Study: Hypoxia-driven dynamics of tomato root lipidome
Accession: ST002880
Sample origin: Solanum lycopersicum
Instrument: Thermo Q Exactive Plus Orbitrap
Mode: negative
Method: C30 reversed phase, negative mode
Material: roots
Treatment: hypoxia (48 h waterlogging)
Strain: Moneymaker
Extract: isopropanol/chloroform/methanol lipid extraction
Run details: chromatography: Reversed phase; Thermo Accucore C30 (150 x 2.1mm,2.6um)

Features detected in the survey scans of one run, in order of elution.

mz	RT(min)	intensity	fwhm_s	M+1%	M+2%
131.9144	5.64	2.7e5	11	-	-
146.9223	5.64	1.4e5	11	-	-
438.1716	5.64	1.0e5	10	37	-
115.9595	5.64	9.0e4	6	-	-
144.9781	5.64	7.8e4	13	-	-
113.9875	5.68	2.5e5	16	-	-
117.9350	5.68	5.9e5	4	-	-
393.1742	5.68	7.1e4	8	-	-
133.9223	5.69	5.0e5	18	-	-
417.8758	5.69	2.3e5	52	38	13
112.9459	5.69	7.2e4	11	-	-
113.9249	5.70	6.2e5	18	-	-
100.9245	5.70	3.9e5	5	-	-
115.8796	5.70	9.3e4	9	-	-
144.8667	5.70	8.1e4	9	-	-
179.8914	5.70	6.6e4	50	-	-
257.9085	5.71	2.4e5	49	-	-
335.9123	5.71	7.4e4	48	35	-
115.9154	5.71	8.0e4	7	-	-
187.9259	5.72	8.7e4	53	-	-
213.9180	5.72	8.2e4	41	-	-
112.9801	5.72	6.8e4	10	-	-
173.9253	5.74	2.6e5	50	-	-
115.9152	5.74	9.2e4	10	-	-
144.9163	5.74	8.0e4	11	-	-
113.0233	5.75	9.0e4	4	-	-
144.9793	5.75	7.7e4	5	-	-
118.9229	5.77	5.8e5	43	-	-
117.9177	5.77	3.8e5	7	-	-
144.9166	5.79	8.9e4	9	-	-
115.9597	5.80	8.4e4	19	-	-
117.9350	5.85	5.5e5	3	-	-
115.9156	5.85	7.9e4	10	-	-
113.9875	5.86	3.3e5	4	-	-
112.9801	5.91	1.1e5	9	-	-
159.0403	5.91	1.0e5	10	-	-
211.0793	5.91	7.5e4	6	-	-
117.9350	5.92	5.0e5	4	-	-
158.9675	5.92	1.5e5	10	-	-
642.9000	5.92	8.4e4	11	33	101
115.9154	5.92	7.6e4	9	-	-
158.9897	5.94	9.8e4	45	-	-
501.3140	5.94	8.9e4	17	-	-
117.9349	5.96	4.9e5	2	-	-
117.9177	5.96	2.8e5	7	-	-
294.9503	5.96	7.4e4	21	-	-
402.1598	5.97	7.3e4	11	-	-
113.0239	5.99	9.0e4	3	-	-
146.9223	5.99	1.8e5	46	-	-
112.9803	5.99	1.1e5	12	-	-
115.9155	5.99	7.0e4	6	-	-
134.8936	6.00	3.9e5	2	-	-
113.0229	6.00	1.6e5	17	-	-
112.9874	6.00	8.8e4	24	-	-
117.9177	6.03	3.0e5	3	-	-
100.9245	6.03	2.5e5	12	-	-
112.9449	6.04	1.1e5	4	-	-
112.9802	6.06	1.2e5	13	-	-
112.9881	6.08	1.3e5	41	-	-
514.1331	6.11	4.0e5	21	42	-
158.9674	6.11	2.5e5	8	-	-
248.9603	6.11	2.1e5	24	-	-
398.1614	6.11	1.3e5	20	23	-
133.9223	6.12	5.8e5	55	12	-
113.9875	6.12	4.3e5	26	-	-
371.1532	6.12	1.5e5	8	22	-
112.9451	6.12	1.2e5	10	-	-
115.8786	6.12	1.0e5	13	-	-
390.1272	6.12	6.8e4	19	-	-
117.9177	6.14	4.4e5	11	-	-
610.3906	6.14	3.8e5	8	47	18
255.2328	6.14	2.9e5	8	22	-
353.1638	6.14	2.8e5	8	16	-
342.8549	6.14	1.9e5	21	-	-
160.9344	6.14	1.5e5	12	-	-
115.9156	6.14	1.1e5	20	-	-
261.9141	6.14	8.7e4	20	-	-
134.8934	6.16	5.9e5	68	-	-
668.9159	6.16	3.9e5	20	26	88
114.9327	6.16	3.5e5	76	-	-
130.9277	6.16	2.9e5	38	-	-
666.9189	6.16	2.7e5	20	27	-
301.2384	6.16	2.2e5	10	23	-
672.9102	6.16	2.1e5	15	22	35
115.9151	6.16	1.1e5	17	-	-
664.9220	6.16	1.0e5	17	27	-
103.0386	6.16	8.3e4	147	-	-
134.9206	6.18	1.5e5	177	-	-
341.8573	6.18	1.3e5	32	-	-
117.9238	6.18	1.3e5	18	-	-
548.3595	6.18	1.0e5	5	-	-
636.4063	6.18	7.3e4	5	58	-
662.3368	6.20	2.0e5	7	52	-
113.0228	6.22	1.6e5	8	-	-
784.8907	6.22	1.6e5	23	-	-
115.9599	6.22	1.1e5	12	-	-
280.8983	6.23	6.8e4	17	-	-
117.9177	6.25	3.8e5	8	-	-
121.0281	6.25	2.8e5	83	-	-
782.8934	6.25	2.2e5	12	-	-
786.8878	6.25	1.0e5	13	36	44
144.9165	6.25	9.1e4	8	-	-
780.8963	6.26	1.1e5	25	45	-
144.8653	6.26	7.0e4	14	-	-
148.9379	6.26	6.7e4	48	-	-
142.9278	6.27	5.7e5	18	-	-
115.8798	6.27	7.9e4	13	-	-
768.8413	6.29	7.3e4	9	33	85
144.9282	6.29	8.5e4	18	-	-
113.9875	6.34	3.5e5	4	-	-
112.9802	6.35	1.3e5	22	-	-
113.0228	6.38	1.4e5	11	-	-
112.9884	6.40	1.3e5	19	-	-
540.1488	6.41	2.3e5	18	46	17
596.3934	6.41	1.0e5	9	-	-
190.9274	6.41	7.7e4	85	-	-
148.9379	6.41	6.7e4	43	-	-
117.9350	6.42	5.4e5	5	-	-
113.9875	6.42	4.1e5	7	-	-
281.2487	6.42	2.0e5	10	19	-
327.2541	6.42	1.4e5	8	23	-
548.3594	6.43	1.4e5	7	-	-
663.3394	6.43	1.1e5	7	-	-
158.9109	6.43	6.6e4	3	-	-
159.0405	6.44	7.5e4	7	-	-
662.3370	6.46	2.1e5	7	-	-
112.9456	6.46	1.3e5	6	-	-
158.9092	6.46	9.7e4	10	-	-
112.9804	6.47	1.2e5	19	-	-
115.9153	6.47	8.1e4	11	-	-
113.0237	6.49	1.2e5	7	-	-
417.8758	6.52	1.7e5	30	-	-
144.9161	6.52	7.1e4	6	-	-
144.9175	6.53	7.3e4	4	-	-
144.9782	6.54	7.0e4	17	-	-
117.9177	6.55	3.4e5	8	-	-
113.0233	6.55	9.2e4	3	-	-
115.9604	6.55	7.3e4	12	-	-
100.9245	6.56	3.0e5	4	-	-
118.9228	6.58	4.8e5	20	-	-
117.9177	6.58	3.6e5	4	-	-
131.9144	6.58	2.8e5	3	-	-
499.3641	6.58	1.8e5	24	31	-
213.9180	6.58	6.9e4	11	-	-
303.8985	6.62	5.4e5	19	23	7
508.3407	6.62	4.6e5	9	27	-
257.9085	6.62	2.0e5	13	-	-
115.9153	6.62	8.5e4	14	-	-
113.9249	6.63	5.9e5	10	-	-
131.9144	6.63	2.7e5	45	-	-
173.9253	6.63	2.1e5	13	-	-
190.9204	6.64	1.5e5	18	18	-
115.8788	6.64	8.1e4	11	-	-
112.9880	6.72	9.1e4	12	-	-
112.9800	6.73	1.1e5	10	-	-
158.9812	6.73	9.6e4	12	-	-
101.9226	6.73	7.8e4	7	-	-
704.8925	6.73	7.7e4	11	-	-
113.9875	6.76	4.1e5	19	-	-
113.0227	6.76	1.6e5	5	-	-
146.9223	6.76	1.4e5	39	-	-
112.9802	6.76	1.3e5	7	-	-
158.9674	6.76	1.1e5	8	-	-
158.9897	6.76	8.5e4	14	-	-
159.0405	6.76	8.0e4	9	-	-
112.9803	6.77	1.2e5	11	-	-
158.9682	6.77	9.9e4	8	-	-
158.9091	6.78	8.6e4	12	-	-
112.9454	6.78	1.2e5	7	-	-
113.0227	6.80	1.5e5	2	-	-
115.9153	6.80	8.2e4	24	-	-
159.0389	6.83	7.7e4	4	-	-
113.0230	6.84	1.4e5	2	-	-
142.9278	6.85	4.4e5	11	3	-
115.9158	6.85	6.7e4	11	-	-
113.9875	6.86	3.8e5	6	-	-
248.9603	6.89	1.3e5	19	-	-
112.9459	6.89	1.2e5	9	-	-
158.9813	6.91	1.1e5	12	-	-
309.2072	6.92	2.6e5	8	22	-
158.9104	6.92	8.1e4	7	-	-
736.8996	6.93	7.8e4	10	-	-
269.2487	6.93	7.6e4	8	-	-
158.9687	6.94	9.5e4	3	-	-
465.3043	6.94	9.4e4	8	31	-
113.9875	6.95	4.2e5	5	-	-
528.1488	6.95	1.4e5	19	49	16
158.9679	6.95	1.2e5	11	-	-
112.9444	6.95	9.2e4	8	-	-
159.0396	6.95	8.8e4	12	13	-
115.9152	6.95	8.0e4	13	-	-
158.9080	6.95	6.9e4	6	-	-
730.9083	6.96	2.2e5	12	28	87
160.9782	6.96	1.8e5	23	-	-
728.9112	6.96	1.3e5	12	26	-
112.9883	6.96	1.3e5	47	-	-
734.9024	6.97	1.3e5	14	26	-
112.9800	6.97	1.2e5	6	-	-
113.0233	6.97	1.5e5	8	-	-
113.9249	6.98	5.6e5	21	-	-
117.9177	6.98	3.4e5	14	-	-
842.8885	6.98	1.2e5	25	42	-
847.8853	6.98	7.4e4	21	-	-
158.9689	6.99	8.7e4	4	-	-
844.8856	7.00	1.7e5	29	41	101
117.9350	7.02	6.1e5	14	-	-
113.9249	7.02	5.1e5	8	-	-
113.0231	7.02	1.5e5	5	-	-
848.8799	7.02	1.2e5	28	40	51
158.9897	7.02	1.0e5	13	-	-
112.9874	7.02	9.8e4	36	-	-
830.8338	7.06	8.4e4	22	-	-
832.8311	7.08	9.2e4	20	39	-
115.9150	7.10	6.7e4	4	-	-
112.9808	7.12	7.5e4	4	-	-
115.8785	7.12	7.2e4	7	-	-
100.9245	7.13	2.7e5	9	-	-
113.0233	7.15	1.4e5	7	-	-
607.3855	7.16	7.0e4	8	33	-
117.9177	7.18	3.2e5	3	-	-
561.3795	7.18	3.0e5	8	37	9
605.4061	7.18	2.9e5	7	38	9
115.9153	7.18	7.5e4	9	-	-
100.9245	7.19	2.6e5	4	-	-
115.9600	7.19	7.6e4	7	-	-
113.9875	7.21	3.0e5	3	-	-
440.1871	7.21	1.5e5	6	30	-
112.9801	7.21	9.7e4	12	-	-
395.1893	7.21	9.0e4	7	-	-
112.9464	7.22	7.7e4	4	-	-
279.0721	7.25	4.4e5	3	9	-
113.9875	7.25	3.5e5	3	-	-
121.0281	7.25	2.9e5	36	-	-
115.9152	7.31	7.7e4	12	-	-
115.9605	7.31	6.6e4	3	-	-
117.9177	7.32	3.3e5	8	-	-
113.9875	7.33	2.9e5	4	-	-
133.9223	7.38	5.2e5	33	-	-
117.9177	7.38	4.0e5	6	-	-
606.4093	7.38	9.0e4	12	-	-
144.9282	7.38	8.2e4	37	-	-
144.9161	7.38	7.2e4	16	-	-
158.9896	7.41	7.3e4	6	-	-
113.0233	7.45	1.2e5	5	-	-
117.9238	7.45	1.1e5	74	-	-
115.9152	7.45	8.7e4	16	-	-
610.4087	7.45	8.6e4	7	34	-
112.9462	7.46	7.6e4	17	-	-
100.9245	7.48	2.9e5	7	-	-
130.9277	7.48	2.3e5	31	-	-
115.9593	7.48	9.1e4	22	-	-
144.9788	7.48	7.7e4	10	-	-
880.8620	7.48	7.0e4	18	-	-
113.0229	7.50	1.3e5	4	-	-
115.8794	7.53	8.2e4	4	-	-
114.9327	7.53	3.3e5	45	-	-
113.9875	7.53	3.2e5	8	-	-
101.9400	7.53	1.4e5	62	-	-
113.0237	7.53	9.9e4	4	-	-
112.9801	7.53	9.6e4	12	-	-
117.9177	7.54	3.7e5	7	-	-
146.9207	7.54	2.9e5	82	-	-
131.9143	7.54	2.7e5	107	-	-
147.9200	7.54	1.1e5	45	-	-
115.9149	7.54	8.3e4	9	-	-
158.9812	7.54	6.7e4	11	-	-
832.5347	7.55	6.9e4	8	-	-
117.9176	7.57	4.1e5	7	-	-
605.4059	7.57	2.2e5	20	-	-
101.9227	7.57	9.0e4	76	-	-
113.9875	7.58	3.0e5	3	-	-
158.9676	7.58	7.1e4	14	-	-
173.9252	7.59	1.9e5	65	-	-
112.9448	7.62	9.7e4	10	-	-
115.8783	7.62	8.0e4	7	-	-
792.4816	7.64	1.6e5	11	50	18
580.3618	7.67	3.6e5	12	-	-
117.9176	7.67	3.2e5	2	-	-
144.9165	7.67	7.2e4	19	-	-
449.3636	7.70	2.2e5	9	34	-
581.3653	7.70	1.0e5	12	-	-
522.3562	7.71	4.4e5	8	32	7
134.8936	7.71	3.4e5	3	-	-
113.9875	7.71	3.1e5	6	-	-
257.9084	7.71	1.5e5	54	-	-
112.9879	7.71	9.4e4	49	-	-
144.9278	7.71	7.2e4	24	-	-
133.9223	7.72	4.6e5	7	-	-
117.9177	7.72	3.3e5	4	-	-
113.0222	7.73	1.1e5	3	-	-
112.9801	7.76	9.4e4	10	-	-
112.9808	7.76	9.0e4	3	-	-
115.9152	7.76	8.4e4	16	-	-
115.9157	7.76	7.4e4	4	-	-
115.8791	7.76	7.2e4	3	-	-
158.9896	7.79	7.9e4	15	-	-
117.9177	7.81	3.3e5	7	-	-
896.8201	7.81	7.5e4	25	-	-
908.8750	7.83	1.9e5	29	-	-
744.4823	7.83	7.3e4	8	41	-
904.8807	7.85	1.1e5	30	42	-
144.9282	7.86	7.0e4	18	-	-
911.8746	7.86	6.8e4	25	-	-
892.8256	7.87	8.9e4	27	-	-
113.0228	7.89	1.4e5	13	-	-
912.8696	7.89	9.8e4	27	-	-
894.8230	7.89	9.8e4	26	43	-
909.8772	7.89	9.6e4	25	-	-
115.9601	7.89	7.9e4	5	-	-
133.9223	7.90	4.6e5	16	-	-
906.8779	7.90	1.9e5	24	38	-
910.8721	7.90	1.4e5	27	-	-
147.9200	7.90	1.1e5	45	-	-
176.9122	7.90	7.6e4	3	-	-
796.8947	7.90	7.5e4	30	-	-
274.8957	7.92	6.9e4	12	-	-
145.0494	7.94	1.8e5	238	-	-
704.4295	7.94	1.3e5	6	40	-
327.2904	7.95	1.7e5	10	25	-
840.5396	7.95	8.6e4	18	-	-
115.9150	7.95	7.2e4	15	-	-
112.9799	7.96	1.0e5	8	-	-
115.8796	7.97	7.2e4	16	-	-
100.9245	7.99	2.6e5	7	-	-
792.9006	7.99	8.1e4	28	-	-
794.8974	8.00	8.7e4	32	-	-
669.4583	8.02	9.3e4	7	37	16
112.9463	8.03	9.6e4	5	-	-
744.4823	8.05	7.2e4	6	-	-
112.9448	8.07	1.2e5	4	-	-
113.0231	8.10	1.4e5	5	-	-
133.9223	8.11	4.2e5	6	-	-
399.3478	8.11	1.2e5	10	31	-
429.1894	8.14	1.4e5	13	-	-
134.9205	8.15	1.2e5	17	-	-
158.9675	8.15	8.8e4	14	-	-
113.0233	8.17	1.5e5	7	-	-
542.1643	8.17	1.4e5	12	43	15
115.9594	8.17	7.4e4	10	-	-
117.9177	8.18	3.4e5	16	-	-
112.9883	8.18	1.3e5	27	-	-
146.9223	8.18	1.3e5	21	-	-
280.8982	8.18	8.0e4	14	-	-
158.9812	8.18	7.9e4	11	-	-
115.9155	8.18	7.0e4	17	-	-
113.9875	8.19	4.5e5	45	-	-
158.9896	8.19	9.3e4	47	-	-
112.9800	8.20	1.2e5	17	-	-
336.8555	8.21	7.8e4	17	-	-
271.0160	8.23	6.7e4	13	-	-
115.9602	8.23	6.7e4	25	-	-
117.9176	8.23	3.2e5	2	-	-
144.9279	8.23	7.5e4	4	-	-
159.0404	8.25	6.6e4	10	-	-
133.9223	8.26	4.6e5	7	-	-
248.9602	8.26	1.7e5	13	-	-
593.4058	8.27	1.9e5	6	39	8
383.1894	8.28	5.5e5	13	26	4
428.1869	8.28	5.0e5	13	-	-
159.9777	8.28	4.8e5	22	-	-
160.9727	8.28	4.5e5	24	4	-
114.9326	8.28	3.2e5	43	-	-
158.9679	8.28	1.1e5	8	-	-
158.9687	8.28	9.6e4	5	-	-
135.8935	8.28	8.8e4	18	-	-
158.9096	8.28	8.1e4	10	-	-
159.0381	8.29	8.4e4	4	-	-
619.4214	8.32	2.4e5	20	40	11
112.9450	8.32	1.2e5	7	-	-
158.9815	8.32	1.0e5	10	-	-
146.9223	8.33	1.3e5	32	-	-
114.9326	8.39	2.5e5	9	-	-
100.9245	8.39	2.3e5	7	-	-
112.9802	8.41	1.1e5	7	-	-
113.0230	8.43	1.3e5	12	-	-
624.4245	8.46	5.2e5	10	37	8
117.9177	8.46	2.6e5	9	-	-
112.9804	8.46	1.2e5	11	-	-
112.9882	8.46	1.1e5	19	-	-
261.9140	8.46	7.1e4	37	-	-
113.9875	8.49	3.1e5	2	-	-
856.8897	8.54	1.4e5	11	28	75
854.8923	8.54	1.1e5	15	33	-
399.3477	8.54	8.0e4	9	26	-
100.9245	8.55	2.0e5	9	-	-
142.9278	8.56	3.6e5	6	-	-
968.8701	8.59	1.7e5	21	-	-
837.4825	8.59	1.3e5	5	53	18
112.9458	8.59	1.2e5	8	-	-
853.4871	8.62	3.6e5	5	49	16
970.8672	8.62	2.0e5	20	41	76
114.9326	8.63	2.8e5	17	-	-
112.9808	8.63	1.2e5	7	-	-
113.0222	8.63	1.1e5	5	-	-
974.8614	8.63	9.5e4	18	51	-
966.8729	8.63	9.5e4	13	-	-
113.0231	8.64	1.5e5	5	-	-
112.9800	8.64	1.2e5	18	-	-
969.8722	8.64	8.2e4	12	-	-
417.8757	8.64	6.7e4	18	-	-
